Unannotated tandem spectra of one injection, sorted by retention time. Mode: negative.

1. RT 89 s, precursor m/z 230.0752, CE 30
Dominant (>60%)	150.0544
Trace (<5%)	79.9557

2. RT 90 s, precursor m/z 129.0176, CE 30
Dominant (>60%)	85.0278
Minor (5-25%)	129.0178

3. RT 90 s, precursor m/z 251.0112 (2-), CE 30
Dominant (>60%)	79.9557	211.0327	251.0112
Minor (5-25%)	203.5209	211.5343	342.1092	421.0582	422.0653
Trace (<5%)	80.9635

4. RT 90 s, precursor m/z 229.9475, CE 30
Dominant (>60%)	150.0544
Trace (<5%)	79.9557

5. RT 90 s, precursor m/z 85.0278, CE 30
Dominant (>60%)	85.0278
Trace (<5%)	80.1136

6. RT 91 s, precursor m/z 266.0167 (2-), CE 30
Dominant (>60%)	79.9558	266.0164
Major (25-60%)	218.5265	226.0386	230.9961
Minor (5-25%)	50.7148	59.9440	123.0070	127.4402	201.0974	329.2625

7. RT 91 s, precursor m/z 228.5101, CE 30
Dominant (>60%)	79.9557	116.9267	188.0300	198.0691
Major (25-60%)	148.0383
Minor (5-25%)	80.9639

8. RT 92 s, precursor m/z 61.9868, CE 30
Dominant (>60%)	61.9867

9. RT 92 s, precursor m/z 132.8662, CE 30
Dominant (>60%)	132.8661
Trace (<5%)	71.8855

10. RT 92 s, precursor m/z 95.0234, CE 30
Dominant (>60%)	95.0234
Major (25-60%)	67.0285
Trace (<5%)	76.9683

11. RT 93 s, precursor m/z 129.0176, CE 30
Dominant (>60%)	85.0278
Minor (5-25%)	129.0176

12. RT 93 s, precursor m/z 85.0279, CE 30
Dominant (>60%)	85.0279
Trace (<5%)	50.2727	73.3350

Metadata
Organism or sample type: Homo sapiens
Instrument: Thermo Q Exactive Plus Orbitrap
This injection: time: time point 9; method: HILIC, negative mode; material: jejunum lumen supernatant; factor: Time point 9
Title: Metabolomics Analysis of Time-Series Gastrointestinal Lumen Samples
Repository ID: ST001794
